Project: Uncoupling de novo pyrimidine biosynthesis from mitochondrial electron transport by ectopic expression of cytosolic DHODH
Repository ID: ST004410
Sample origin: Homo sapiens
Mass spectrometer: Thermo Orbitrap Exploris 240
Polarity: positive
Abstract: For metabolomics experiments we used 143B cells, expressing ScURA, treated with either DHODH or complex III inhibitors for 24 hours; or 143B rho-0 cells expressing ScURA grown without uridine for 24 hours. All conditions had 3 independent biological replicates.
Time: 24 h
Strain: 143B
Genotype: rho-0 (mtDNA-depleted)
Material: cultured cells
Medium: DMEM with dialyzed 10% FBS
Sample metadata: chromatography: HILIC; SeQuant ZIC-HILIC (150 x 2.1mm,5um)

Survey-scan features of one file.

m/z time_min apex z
490.177 7.88 1.1e5 -
227.114 7.88 8.3e4 -
351.033 7.90 2.1e5 -
431.119 7.90 2.0e5 -
535.121 7.90 1.8e5 -
131.034 7.90 1.7e5 -
427.151 7.90 1.5e5 -
333.177 7.90 1.5e5 -
329.193 7.90 1.5e5 -
375.091 7.90 1.3e5 -
395.119 7.90 1.0e5 -
421.111 7.91 6.8e5 -
238.045 7.91 5.3e5 -
198.052 7.91 4.5e5 -
263.054 7.91 2.8e5 -
423.075 7.91 1.3e5 -
163.133 7.91 1.0e5 -
353.109 7.93 5.8e5 -
443.093 7.93 2.0e5 -
491.168 7.93 8.2e4 -
98.984 7.94 4.4e5 -
184.105 7.94 2.2e5 -
396.165 7.96 9.2e5 -
427.232 7.96 2.5e5 -
63.092 7.97 1.5e5 -
367.159 7.99 5.1e5 -
604.178 7.99 2.8e5 -
178.108 7.99 2.0e5 -
561.698 7.99 2.0e5 -
147.168 7.99 1.3e5 -
98.984 8.01 7.5e5 -
91.785 8.01 7.3e5 -
291.253 8.01 2.6e5 -
240.143 8.01 1.7e5 -
80.974 8.01 1.7e5 -
86.096 8.02 1.0e6 -
207.059 8.02 3.9e5 -
560.217 8.02 3.9e5 -
88.039 8.02 3.7e5 -
397.157 8.02 3.2e5 -
252.144 8.02 2.9e5 -
63.092 8.02 2.7e5 -
263.050 8.02 2.4e5 -
344.228 8.02 2.3e5 -
183.161 8.02 2.3e5 -
308.280 8.02 1.9e5 -
264.047 8.02 1.9e5 -
158.165 8.02 1.4e5 -
60.081 8.02 1.3e5 -
561.196 8.04 6.3e5 -
226.926 8.04 5.9e5 -
386.113 8.04 2.9e5 -
470.144 8.04 2.9e5 -
91.784 8.04 2.5e5 -
268.139 8.04 2.3e5 -
390.103 8.04 2.1e5 -
256.176 8.04 1.6e5 -
405.095 8.04 1.6e5 -
542.664 8.04 1.3e5 -
184.058 8.05 9.8e5 -
184.054 8.05 6.4e5 -
151.096 8.05 6.2e5 -
733.272 8.05 5.4e5 -
61.134 8.05 4.7e5 -
592.162 8.05 3.5e5 -
696.206 8.05 3.2e5 -
60.044 8.05 2.9e5 -
184.032 8.05 2.6e5 -
184.014 8.05 2.1e5 -
428.179 8.07 9.5e5 1
297.588 8.07 6.0e5 -
480.655 8.07 3.6e5 2
184.044 8.07 2.1e5 -
179.092 8.07 1.7e5 -
395.099 8.07 1.6e5 -
131.070 8.07 1.1e5 -
83.060 8.07 9.6e4 -
166.107 8.08 1.3e5 -
283.175 8.08 1.3e5 -
329.005 8.10 2.2e5 -
352.306 8.10 1.8e5 -
841.618 8.10 1.7e5 -
345.106 8.10 1.4e5 -
684.202 8.11 2.0e5 -
175.096 8.11 1.2e5 -
312.165 8.11 1.0e5 -
98.060 8.11 8.2e4 -
382.019 8.13 2.5e5 -
449.088 8.13 2.1e5 -
381.104 8.13 1.9e5 -
162.076 8.13 1.5e5 -
213.094 8.13 1.4e5 -
89.060 8.13 1.0e5 -
371.316 8.13 9.6e4 -
133.061 8.13 8.9e4 -
222.029 8.14 5.2e5 -
218.150 8.14 2.0e5 -
284.033 8.14 1.9e5 -
535.121 8.14 1.8e5 -
327.572 8.14 1.3e5 -
